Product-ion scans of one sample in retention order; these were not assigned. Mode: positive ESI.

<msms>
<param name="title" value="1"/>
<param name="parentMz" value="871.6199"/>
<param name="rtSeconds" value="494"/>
<mzs>223.127 305.246 306.249 345.232 527.365 529.384 573.481 635.510 835.639 836.634 837.639 869.642 869.688 871.625</mzs>
<intensities>25 58 23 23 66 22 29 33 100 65 40 31 36 41</intensities>
</msms>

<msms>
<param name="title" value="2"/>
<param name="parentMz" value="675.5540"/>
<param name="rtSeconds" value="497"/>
<mzs>249.143 366.369 384.382 675.554</mzs>
<intensities>2 3 8 100</intensities>
</msms>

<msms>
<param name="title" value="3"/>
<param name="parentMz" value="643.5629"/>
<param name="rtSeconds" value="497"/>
<mzs>601.511 640.556 641.581 643.562</mzs>
<intensities>6 15 6 100</intensities>
</msms>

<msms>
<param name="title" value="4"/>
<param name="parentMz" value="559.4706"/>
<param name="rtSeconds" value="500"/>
<mzs>181.082 559.473</mzs>
<intensities>5 100</intensities>
</msms>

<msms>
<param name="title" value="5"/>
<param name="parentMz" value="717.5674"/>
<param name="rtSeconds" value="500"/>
<mzs>255.118 425.252 717.568</mzs>
<intensities>3 3 100</intensities>
</msms>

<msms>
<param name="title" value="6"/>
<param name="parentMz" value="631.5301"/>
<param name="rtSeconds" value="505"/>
<mzs>321.244 629.590 631.529</mzs>
<intensities>2 1 100</intensities>
</msms>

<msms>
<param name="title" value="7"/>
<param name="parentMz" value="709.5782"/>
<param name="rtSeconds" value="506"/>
<mzs>197.079 209.076 305.243 327.232 331.263 344.229 345.251 399.293 401.306 402.307 403.307 635.499 706.547 707.494 707.584 709.577</mzs>
<intensities>5 5 8 28 11 6 5 5 100 27 7 9 4 33 8 39</intensities>
</msms>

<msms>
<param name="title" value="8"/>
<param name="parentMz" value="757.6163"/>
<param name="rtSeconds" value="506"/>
<mzs>195.099 279.192 345.240 346.237 374.346 445.326 449.323 450.330 559.478 654.520</mzs>
<intensities>5 12 8 8 8 7 100 24 12 5</intensities>
</msms>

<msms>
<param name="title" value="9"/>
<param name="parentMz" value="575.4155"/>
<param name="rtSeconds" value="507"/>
<mzs>255.123 324.327 328.316 342.338 573.405 575.415</mzs>
<intensities>3 3 3 4 3 100</intensities>
</msms>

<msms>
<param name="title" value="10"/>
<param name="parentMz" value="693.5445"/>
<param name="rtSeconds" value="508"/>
<mzs>245.151 263.162 264.167 331.262 386.340 553.422 554.427 693.540</mzs>
<intensities>21 100 15 12 17 73 24 9</intensities>
</msms>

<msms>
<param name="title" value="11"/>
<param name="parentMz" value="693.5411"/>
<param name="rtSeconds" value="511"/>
<mzs>245.153 263.162 264.167 331.259 385.274 386.342 387.350 553.422 554.423 693.539</mzs>
<intensities>15 100 20 11 5 32 7 52 21 9</intensities>
</msms>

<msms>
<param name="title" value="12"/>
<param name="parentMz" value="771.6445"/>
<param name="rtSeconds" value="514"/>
<mzs>461.356 503.402 517.421 569.417 769.667 771.644</mzs>
<intensities>5 5 4 6 4 100</intensities>
</msms>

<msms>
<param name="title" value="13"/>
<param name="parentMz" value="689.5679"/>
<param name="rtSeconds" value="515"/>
<mzs>255.125 263.164 324.316 342.334 687.584 689.565</mzs>
<intensities>2 4 2 5 1 100</intensities>
</msms>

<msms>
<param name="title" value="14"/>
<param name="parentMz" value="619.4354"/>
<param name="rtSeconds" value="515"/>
<mzs>329.158 353.242 617.472 619.437</mzs>
<intensities>8 5 5 100</intensities>
</msms>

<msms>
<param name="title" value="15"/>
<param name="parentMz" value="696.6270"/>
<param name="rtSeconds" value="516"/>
<mzs>263.158 386.340 387.286 387.343 388.288 388.350 553.422 693.467 693.553 694.475</mzs>
<intensities>13 100 23 33 6 7 7 11 4 11</intensities>
</msms>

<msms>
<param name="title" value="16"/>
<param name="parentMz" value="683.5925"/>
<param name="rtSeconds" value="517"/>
<mzs>373.307 374.310 375.318 683.591</mzs>
<intensities>100 25 5 21</intensities>
</msms>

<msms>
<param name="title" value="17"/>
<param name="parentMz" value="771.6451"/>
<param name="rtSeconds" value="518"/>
<mzs>461.357 462.360 503.404 517.424 587.496 771.649</mzs>
<intensities>8 3 4 3 3 100</intensities>
</msms>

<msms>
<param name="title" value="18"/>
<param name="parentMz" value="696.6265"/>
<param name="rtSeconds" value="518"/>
<mzs>386.342 387.287 387.343 388.342 693.482 694.482</mzs>
<intensities>100 5 21 7 10 6</intensities>
</msms>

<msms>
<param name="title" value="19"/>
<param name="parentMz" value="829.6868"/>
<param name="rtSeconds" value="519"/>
<mzs>792.620 827.710 829.688</mzs>
<intensities>5 18 100</intensities>
</msms>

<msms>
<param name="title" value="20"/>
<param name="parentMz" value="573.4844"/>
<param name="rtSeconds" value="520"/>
<mzs>183.067 571.471 573.489</mzs>
<intensities>5 4 100</intensities>
</msms>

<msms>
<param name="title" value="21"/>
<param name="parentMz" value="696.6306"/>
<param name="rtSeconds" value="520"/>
<mzs>341.285 386.342 387.346 693.482 694.476</mzs>
<intensities>4 100 49 12 12</intensities>
</msms>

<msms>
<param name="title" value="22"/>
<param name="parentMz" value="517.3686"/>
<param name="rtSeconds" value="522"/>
<mzs>515.370 517.371</mzs>
<intensities>6 100</intensities>
</msms>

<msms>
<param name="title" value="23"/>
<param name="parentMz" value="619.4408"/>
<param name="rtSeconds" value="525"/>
<mzs>558.037 617.427 619.441</mzs>
<intensities>6 5 100</intensities>
</msms>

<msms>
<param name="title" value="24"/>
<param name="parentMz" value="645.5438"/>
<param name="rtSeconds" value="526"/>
<mzs>300.287 585.560 645.543</mzs>
<intensities>3 2 100</intensities>
</msms>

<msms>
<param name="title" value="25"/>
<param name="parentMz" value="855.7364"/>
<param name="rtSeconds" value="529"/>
<mzs>853.719 855.740</mzs>
<intensities>12 100</intensities>
</msms>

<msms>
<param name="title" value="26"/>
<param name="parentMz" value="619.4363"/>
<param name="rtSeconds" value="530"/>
<mzs>540.001 617.406 619.439</mzs>
<intensities>7 5 100</intensities>
</msms>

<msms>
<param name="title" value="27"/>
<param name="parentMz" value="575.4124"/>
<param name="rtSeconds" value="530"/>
<mzs>574.409 575.302 575.412</mzs>
<intensities>5 8 100</intensities>
</msms>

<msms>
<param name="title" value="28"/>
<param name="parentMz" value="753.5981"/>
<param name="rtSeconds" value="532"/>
<mzs>331.262 345.241 346.244 374.348 445.327 446.331 447.335 751.512 753.598</mzs>
<intensities>6 74 15 5 59 23 8 27 100</intensities>
</msms>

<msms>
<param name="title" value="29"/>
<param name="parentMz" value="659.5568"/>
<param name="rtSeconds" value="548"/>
<mzs>658.583 659.560</mzs>
<intensities>3 100</intensities>
</msms>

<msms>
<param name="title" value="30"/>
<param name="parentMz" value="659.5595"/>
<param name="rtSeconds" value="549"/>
<mzs>659.560</mzs>
<intensities>100</intensities>
</msms>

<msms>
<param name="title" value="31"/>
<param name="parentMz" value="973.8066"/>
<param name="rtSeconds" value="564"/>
<mzs>305.258 973.810</mzs>
<intensities>4 100</intensities>
</msms>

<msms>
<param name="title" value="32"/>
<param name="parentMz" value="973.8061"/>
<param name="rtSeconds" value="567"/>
<mzs>973.809</mzs>
<intensities>100</intensities>
</msms>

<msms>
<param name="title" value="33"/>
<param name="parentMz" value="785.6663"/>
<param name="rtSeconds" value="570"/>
<mzs>277.139 475.370 785.664</mzs>
<intensities>5 4 100</intensities>
</msms>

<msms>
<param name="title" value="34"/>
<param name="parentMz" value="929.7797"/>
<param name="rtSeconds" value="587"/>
<mzs>585.449 929.779</mzs>
<intensities>2 100</intensities>
</msms>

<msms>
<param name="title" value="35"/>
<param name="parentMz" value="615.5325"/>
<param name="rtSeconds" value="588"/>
<mzs>347.296 615.534</mzs>
<intensities>10 100</intensities>
</msms>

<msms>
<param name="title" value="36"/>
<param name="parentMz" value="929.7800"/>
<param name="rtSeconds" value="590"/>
<mzs>223.099 289.175 927.743 929.779</mzs>
<intensities>1 2 1 100</intensities>
</msms>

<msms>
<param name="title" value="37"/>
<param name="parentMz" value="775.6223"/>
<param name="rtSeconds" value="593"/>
<mzs>327.230 328.233 345.240 346.242 635.502 636.504 637.512 775.625</mzs>
<intensities>32 5 100 26 69 26 6 13</intensities>
</msms>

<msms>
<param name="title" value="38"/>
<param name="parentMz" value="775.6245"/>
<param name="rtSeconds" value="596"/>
<mzs>327.230 328.233 345.239 346.245 635.501 636.504 637.516 775.623</mzs>
<intensities>45 8 100 18 72 28 6 18</intensities>
</msms>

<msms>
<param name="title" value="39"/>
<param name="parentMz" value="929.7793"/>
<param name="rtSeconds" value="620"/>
<mzs>929.780</mzs>
<intensities>100</intensities>
</msms>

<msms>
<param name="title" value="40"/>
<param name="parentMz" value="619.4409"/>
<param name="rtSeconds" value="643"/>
<mzs>338.341 355.366 540.010 617.386 619.442</mzs>
<intensities>5 6 5 5 100</intensities>
</msms>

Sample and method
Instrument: maXis
Preparation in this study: Chemically synthesized acyl ester mixtures; LC-MS/MS on Bruker maXis HD Q-ToF, Kinetex polar C18 column, water/acetonitrile with 0.1% formic acid gradient, positive mode.
Run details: material: synthetic acyl ester mixture with fatty acid C20:2; method: LC-MS/MS, maXis Q-ToF, positive mode; run type: standard
Title: Synthetic mixtures of acyl esters
